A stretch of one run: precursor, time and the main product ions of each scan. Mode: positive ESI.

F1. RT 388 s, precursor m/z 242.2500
85.107	7
107.054	10
111.106	7
116.109	5
141.129	6
238.029	7
242.252	100

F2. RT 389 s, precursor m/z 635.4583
245.148	3
307.189	3
321.242	8
327.228	3
337.107	31
337.210	23
338.112	8
338.210	4
343.229	4
355.218	94
356.224	20
357.222	6
359.217	3
373.227	100
374.234	26
375.157	3
375.232	3
635.457	86

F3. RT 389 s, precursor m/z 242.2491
85.104	5
102.089	18
113.130	5
128.102	5
131.031	5
164.065	6
178.102	3
242.251	100

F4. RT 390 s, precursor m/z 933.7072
337.207	12
338.210	2
343.224	38
344.229	2
355.218	41
356.220	12
357.222	2
373.228	33
374.231	6
375.233	1
635.456	100
636.461	42
637.464	10
638.466	1
639.450	2
641.470	5

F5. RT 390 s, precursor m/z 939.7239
343.224	100
344.227	18
345.229	3
355.219	2
356.222	2
373.230	2
374.230	1
635.456	2
636.460	4
637.463	4
638.461	1
639.458	2
641.473	22
642.477	12
643.481	1

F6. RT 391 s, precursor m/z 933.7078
337.206	12
338.209	4
343.178	2
343.226	27
344.231	2
355.217	59
356.220	7
359.202	2
373.229	35
374.232	6
375.230	1
377.216	1
635.457	100
636.460	48
637.461	7
638.470	2
639.441	1
641.460	2

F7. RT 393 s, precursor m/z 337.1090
111.073	3
151.132	4
170.038	3
182.885	3
246.917	4
251.127	4
256.949	4
289.065	4
313.208	6
326.166	5
327.118	3
335.254	3
335.314	3
337.107	100

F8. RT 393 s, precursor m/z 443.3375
165.060	11
165.091	26
178.896	8
193.202	11
194.880	9
237.122	8
273.185	9
282.843	8
343.161	10
363.103	10
376.102	9
377.884	10
395.212	12
402.395	8
427.355	11
438.080	10
441.304	8
443.331	100

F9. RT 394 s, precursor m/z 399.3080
101.094	46
115.045	46
115.955	48
123.094	57
127.037	50
135.120	87
139.008	50
154.031	48
185.953	52
219.171	61
294.019	52
347.938	80
350.138	52
358.257	65
377.007	70
378.005	61
381.026	94
397.269	100

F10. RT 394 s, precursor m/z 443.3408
86.094	11
149.106	11
150.102	10
161.133	11
165.091	100
172.954	10
193.075	15
203.109	9
203.177	11
215.945	9
229.049	12
247.210	12
253.269	14
299.269	11
331.216	10
331.242	11
394.996	10
441.328	12

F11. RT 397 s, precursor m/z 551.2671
104.110	2
212.110	2
406.224	3
407.224	7
408.219	2
412.331	3
421.198	5
423.243	3
435.222	6
436.207	3
451.258	4
463.207	2
495.280	4
523.267	15
524.278	5
536.245	3
548.291	3
551.268	100

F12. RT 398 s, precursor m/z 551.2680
407.222	5
408.233	5
421.207	4
423.257	3
435.217	5
436.222	4
437.223	3
451.250	3
463.214	4
495.280	3
507.236	4
509.235	2
522.273	3
523.266	15
524.270	10
535.236	2
537.247	3
551.266	100

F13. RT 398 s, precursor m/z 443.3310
140.076	6
149.094	4
165.091	7
184.130	5
207.073	4
225.116	6
230.073	4
253.159	5
271.181	5
285.232	5
300.230	5
333.102	5
351.216	6
357.279	13
378.722	5
396.929	4
423.304	8
443.336	100

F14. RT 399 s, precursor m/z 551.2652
184.074	4
391.190	5
407.219	5
408.227	5
421.209	6
421.240	6
435.224	5
448.690	5
451.249	9
463.238	5
507.242	5
516.599	5
522.262	5
523.246	7
523.276	9
524.272	9
537.240	5
551.268	100

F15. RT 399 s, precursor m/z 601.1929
469.138	25
470.140	31
471.129	30
472.137	22
484.158	10
488.152	10
497.181	13
499.162	14
501.168	12
502.171	12
511.154	10
571.207	65
572.159	13
573.207	20
574.200	24
575.210	19
599.197	100
601.192	82

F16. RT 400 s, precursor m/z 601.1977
469.138	19
470.145	16
471.138	16
472.137	12
473.133	17
483.153	12
484.153	9
485.155	9
498.166	8
499.181	8
500.174	7
570.165	7
571.207	35
572.215	10
573.201	18
575.207	15
599.200	100
601.198	61

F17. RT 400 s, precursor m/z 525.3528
106.046	19
127.147	9
209.134	11
215.113	11
217.148	9
268.030	9
320.287	12
339.293	19
341.308	55
362.259	9
383.366	11
391.247	13
443.813	11
468.377	11
509.406	10
522.814	10
522.888	12
525.359	100

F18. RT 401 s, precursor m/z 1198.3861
176.937	9
193.967	12
203.023	12
435.097	13
570.152	10
575.211	10
576.906	10
597.181	8
599.198	100
600.208	70
601.140	10
601.201	81
602.189	41
603.193	48
604.216	22
867.176	9
930.549	8
1055.404	8

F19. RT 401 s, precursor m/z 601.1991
469.136	15
470.144	12
471.139	11
472.138	14
473.139	10
474.149	6
483.157	9
484.162	9
499.185	7
570.158	11
571.206	25
572.202	9
573.199	19
574.159	6
574.198	10
575.200	11
599.199	100
601.198	68

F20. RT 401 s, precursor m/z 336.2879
135.007	9
146.105	8
191.126	11
215.998	13
223.041	10
268.244	11
281.005	9
291.016	11
292.942	12
301.900	10
312.983	11
313.019	18
313.059	11
330.847	7
334.327	9
336.288	100

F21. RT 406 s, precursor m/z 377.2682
113.134	4
150.017	3
152.053	5
158.090	4
164.996	5
169.087	4
195.126	9
228.138	7
228.184	4
243.053	5
310.192	6
354.673	7
355.034	5
357.286	6
374.776	4
375.180	5
375.306	4
377.271	100

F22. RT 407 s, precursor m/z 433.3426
110.066	9
119.085	12
121.104	7
141.080	9
158.959	8
159.119	7
211.153	7
221.118	7
249.108	10
311.795	7
315.999	11
326.966	7
355.222	10
388.290	7
399.331	9
403.023	7
431.260	11
433.344	100

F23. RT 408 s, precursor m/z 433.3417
107.051	7
112.993	8
163.046	11
165.055	12
271.846	6
283.202	8
311.294	12
316.207	8
317.212	13
329.129	6
329.198	10
329.841	7
362.882	7
374.276	9
399.346	10
431.261	7
431.349	13
433.339	100

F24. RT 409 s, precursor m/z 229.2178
79.052	6
82.946	5
83.086	9
85.101	7
89.062	11
97.064	7
97.096	7
101.065	7
103.073	7
117.092	9
121.091	5
125.072	5
137.127	5
173.156	5
193.042	4
196.134	5
217.113	5
229.220	100

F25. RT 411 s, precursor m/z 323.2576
167.141	5
174.108	7
174.928	6
211.168	4
214.171	6
263.085	9
275.087	8
276.204	4
278.255	5
285.176	5
321.250	14
321.328	4
323.254	100

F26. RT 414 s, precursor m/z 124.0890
115.957	5
124.087	100

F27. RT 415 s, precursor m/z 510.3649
98.987	9
109.105	9
142.028	100
161.129	10
195.003	21
245.234	9
263.880	9
313.283	14
325.266	9
339.287	11
341.302	18
369.342	11
370.363	10
470.262	9
507.270	21
508.267	9
508.317	13
510.358	11

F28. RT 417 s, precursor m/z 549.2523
146.979	6
211.158	6
375.162	10
424.715	7
433.203	10
434.214	11
434.252	9
447.212	10
448.219	8
449.248	7
506.250	6
507.256	9
521.250	18
522.259	21
546.471	9
546.504	8
547.518	7
549.255	100

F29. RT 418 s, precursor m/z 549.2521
130.122	4
377.173	4
392.199	5
406.218	4
407.221	5
419.219	7
421.203	4
421.249	11
433.200	10
447.224	5
461.197	13
462.236	6
493.253	4
521.260	26
522.256	4
546.498	7
547.502	4
549.250	100

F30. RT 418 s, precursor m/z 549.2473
80.951	8
152.146	6
293.186	7
329.141	6
351.134	6
405.214	7
419.910	6
422.243	7
433.195	10
435.203	8
447.214	14
461.199	7
487.275	6
495.278	6
521.251	11
523.270	8
547.349	10
549.255	100

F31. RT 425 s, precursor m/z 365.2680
117.092	5
121.076	5
171.113	7
175.970	5
178.957	5
181.122	4
238.078	5
245.148	7
281.177	5
292.033	5
295.114	5
299.195	8
307.277	6
317.201	10
347.290	5
359.972	5
363.188	6
365.265	100

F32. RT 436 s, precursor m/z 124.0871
84.051	5
113.966	5
124.089	100

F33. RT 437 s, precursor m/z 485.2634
80.948	5
88.038	6
95.083	9
98.982	4
168.141	5
247.060	5
298.240	5
299.261	8
313.276	100
314.280	19
315.277	6
325.201	8
333.195	5
414.278	5
449.262	5
467.044	5
482.398	8
483.396	7

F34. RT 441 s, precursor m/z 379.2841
80.947	10
81.977	8
85.105	12
125.128	6
135.117	7
142.023	6
156.136	6
185.897	4
208.121	6
236.103	7
277.145	6
282.120	5
313.089	6
322.063	7
325.110	7
358.933	4
377.204	5
379.288	100

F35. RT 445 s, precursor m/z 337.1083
82.943	2
83.087	2
85.064	2
109.100	2
155.180	2
163.148	2
171.176	3
214.029	2
218.866	2
221.117	2
223.212	2
303.239	2
323.953	2
325.776	2
331.221	4
335.234	2
335.260	2
337.106	100

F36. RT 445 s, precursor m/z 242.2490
83.082	6
85.101	10
95.085	4
150.105	6
174.906	4
178.981	5
224.234	7
242.253	100

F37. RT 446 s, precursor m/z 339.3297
85.103	14
100.113	8
102.090	5
109.100	6
125.094	7
153.126	20
198.967	6
240.267	7
263.106	9
265.254	6
271.074	8
295.180	6
303.243	9
306.238	5
321.312	8
334.088	9
337.060	10
337.105	100

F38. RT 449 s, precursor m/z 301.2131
85.099	3
103.072	3
111.116	2
126.099	2
137.134	3
138.149	3
151.147	3
165.092	3
216.991	4
220.217	3
240.247	12
258.253	7
259.251	9
276.262	10
281.290	3
283.171	3
299.278	3
301.214	100

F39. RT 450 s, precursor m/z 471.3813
84.086	5
98.981	7
123.117	5
187.036	5
200.036	5
257.040	5
258.984	6
299.273	14
316.167	5
348.247	6
411.267	7
426.184	5
427.236	7
460.028	6
468.484	5
469.249	7
469.367	11
471.378	100

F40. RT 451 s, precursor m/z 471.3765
87.084	58
150.064	50
156.098	61
159.092	66
187.039	87
189.065	66
283.839	50
299.257	95
325.215	76
332.813	74
369.358	42
383.194	47
429.056	45
429.290	45
430.822	87
446.913	58
469.314	84
469.358	100

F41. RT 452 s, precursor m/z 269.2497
83.084	78
95.085	100
127.148	69
167.143	72
190.123	59
191.176	97
195.091	66
196.186	91
224.157	84
245.139	94
252.125	75
260.131	56

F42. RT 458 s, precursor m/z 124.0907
84.041	4
96.046	5
115.968	8
116.974	4
124.088	100

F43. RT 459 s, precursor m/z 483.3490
95.089	8
105.072	8
113.131	7
155.009	11
173.011	7
227.102	7
239.237	13
311.279	18
313.275	100
314.276	19
315.279	7
341.305	10
425.331	7
437.072	8
449.295	8
480.247	7
481.357	14
483.347	45

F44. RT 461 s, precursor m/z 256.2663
84.079	6
109.102	7
115.963	3
138.953	4
160.072	4
200.860	4
223.206	4
228.929	5
233.900	6
238.249	4
239.255	4
256.265	100

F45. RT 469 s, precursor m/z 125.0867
84.039	16
85.075	11
115.967	12
125.086	100

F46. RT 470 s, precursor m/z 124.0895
84.042	4
124.086	100

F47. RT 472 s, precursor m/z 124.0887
107.059	3
124.088	100

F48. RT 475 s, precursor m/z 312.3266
88.073	4
111.114	4
113.096	3
117.077	6
141.087	3
149.072	2
157.103	2
172.962	3
184.895	3
188.924	3
218.982	2
226.124	3
270.276	9
289.295	4
295.086	2
310.205	3
310.308	7
312.329	100

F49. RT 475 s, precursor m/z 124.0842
115.965	4
124.087	100

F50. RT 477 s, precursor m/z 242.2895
140.141	7
161.094	6
223.137	9
242.286	100

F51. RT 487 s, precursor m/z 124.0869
83.062	15
124.086	100

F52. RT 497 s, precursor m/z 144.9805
104.045	3
117.979	7
121.944	7
121.966	100
122.970	12
123.968	4
131.963	4
144.984	23

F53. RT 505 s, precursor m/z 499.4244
154.167	7
162.909	5
184.892	11
190.916	7
203.071	6
226.949	8
233.192	6
284.809	8
285.823	15
298.802	7
327.292	11
342.081	5
433.498	7
468.399	6
480.241	7
481.399	8
481.421	10
499.428	100

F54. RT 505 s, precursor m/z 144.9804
102.043	4
103.957	12
121.966	100
123.968	8
131.963	8
144.983	33

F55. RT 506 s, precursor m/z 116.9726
74.935	35
76.931	24
92.946	89
96.952	33
116.971	100

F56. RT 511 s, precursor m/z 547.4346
132.987	1
293.210	23
294.213	5
294.267	1
295.227	1
409.282	1
469.150	1
507.254	1
544.443	1
545.480	1
547.433	100

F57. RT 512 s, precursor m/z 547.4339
125.031	1
144.943	1
186.127	1
255.114	1
293.144	1
293.210	18
294.213	3
298.346	1
545.488	2
547.433	100

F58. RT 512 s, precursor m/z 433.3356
99.115	5
117.035	5
135.046	11
146.032	4
163.041	100
164.041	5
165.880	5
180.043	5
180.996	5
181.051	60
182.051	4
192.946	5
226.954	11
227.951	4
241.955	5
252.874	4
374.239	4
431.785	10

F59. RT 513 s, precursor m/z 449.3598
80.947	7
82.944	6
90.975	7
129.988	10
151.151	9
162.878	11
210.118	8
282.822	9
310.840	8
342.758	6
346.781	7
354.799	10
371.133	7
384.111	11
401.175	7
408.852	8
447.229	10
449.362	100

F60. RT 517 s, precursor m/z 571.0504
117.092	22
135.081	14
184.895	23
200.957	19
271.225	18
280.301	26
298.316	19
299.318	15
483.357	15
487.751	17
550.522	45
551.521	30
552.527	17
568.383	19
568.545	28
569.428	17
569.547	17
571.054	100

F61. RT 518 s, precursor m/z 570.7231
101.094	9
133.103	17
158.969	15
184.891	20
200.940	8
284.809	9
302.211	11
313.197	9
336.931	15
342.786	15
358.745	9
550.520	15
555.608	10
567.420	11
568.285	10
568.516	19
568.601	13
570.720	100

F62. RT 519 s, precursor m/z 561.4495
81.029	10
129.060	7
193.124	10
232.982	7
248.151	6
253.111	8
291.220	9
293.211	29
307.221	9
310.314	9
332.230	7
438.789	7
515.329	13
558.388	9
558.434	8
559.387	19
559.507	7
561.447	100

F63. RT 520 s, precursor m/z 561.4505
81.028	8
117.088	11
184.894	8
215.144	8
226.954	6
244.865	6
274.188	7
291.136	7
307.195	5
307.229	8
344.783	5
347.743	6
352.817	5
358.286	6
489.323	5
559.367	12
559.517	18
561.451	100

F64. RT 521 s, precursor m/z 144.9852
85.036	3
104.041	2
121.966	100
122.972	2
123.959	2
131.961	16
133.962	2
144.982	28

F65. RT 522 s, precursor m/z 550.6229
80.946	3
87.044	3
121.096	3
184.888	5
190.902	5
196.124	3
291.853	3
298.344	7
300.796	3
311.269	3
352.816	3
361.785	3
444.890	3
446.714	5
479.752	3
480.254	3
548.508	3
550.628	100

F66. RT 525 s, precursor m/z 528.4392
80.947	4
121.099	5
184.889	5
186.123	4
190.863	5
190.901	19
191.910	4
226.960	6
227.950	4
234.790	4
389.127	4
437.199	4
483.463	5
510.481	25
511.490	17
525.409	4
525.858	8
528.442	100

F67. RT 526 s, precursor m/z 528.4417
80.949	4
142.088	10
149.096	5
158.963	3
184.885	3
190.907	17
192.893	4
208.911	5
209.918	3
226.951	13
256.266	6
492.479	6
510.428	5
510.499	14
511.422	4
512.503	6
526.423	4
528.444	100

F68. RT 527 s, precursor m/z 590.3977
117.091	10
169.032	8
226.955	16
258.892	7
292.303	10
302.221	12
310.318	12
321.879	8
364.367	7
380.239	8
454.988	8
480.712	7
533.461	12
556.438	8
582.153	7
587.551	100
588.555	44
590.399	89

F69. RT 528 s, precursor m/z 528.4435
142.088	5
158.965	6
161.114	2
184.888	4
190.902	17
192.886	2
205.950	3
208.914	5
226.950	5
240.203	2
342.773	2
352.799	2
358.197	2
386.383	3
432.371	3
510.427	2
510.462	3
528.440	100

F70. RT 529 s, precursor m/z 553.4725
80.948	4
124.096	2
158.960	3
160.912	2
211.228	2
217.925	3
298.352	4
384.745	3
446.728	3
512.933	3
534.497	3
537.456	2
550.627	64
551.274	3
551.361	3
551.566	2
551.633	39
553.475	100

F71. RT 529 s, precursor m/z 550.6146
156.101	46
157.099	48
158.958	55
184.892	100
185.042	59
190.905	86
193.086	46
208.004	54
285.818	66
298.351	98
378.259	64
384.727	64
391.307	46
446.702	73
492.221	66
536.456	61
547.387	71
547.507	62

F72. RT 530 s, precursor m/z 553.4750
167.150	2
184.888	3
216.925	4
262.255	2
298.349	9
299.352	4
384.747	5
446.716	3
493.133	2
535.496	4
536.459	4
536.508	2
550.629	77
551.459	3
551.492	3
551.532	3
551.632	41
553.473	100

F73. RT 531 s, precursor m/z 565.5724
90.977	7
158.968	7
184.888	9
226.953	11
281.293	21
282.280	100
283.284	26
284.814	8
299.309	15
309.330	20
310.310	83
311.316	22
327.335	21
352.806	9
563.359	9
563.389	13
563.466	21
565.566	95

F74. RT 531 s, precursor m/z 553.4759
170.190	3
184.892	3
190.907	4
198.125	3
273.181	3
283.269	5
284.816	5
298.355	9
306.898	4
332.740	3
342.770	6
491.446	3
497.280	4
550.567	7
550.631	67
551.521	3
551.629	33
553.472	100

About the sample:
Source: Homo sapiens
Instrument: impact
Method: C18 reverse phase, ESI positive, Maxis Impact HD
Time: day 18
Material: feces
Clinical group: healthy
Extract: ethanol-water (9:1)
Study: Malawi Legume Study
Repository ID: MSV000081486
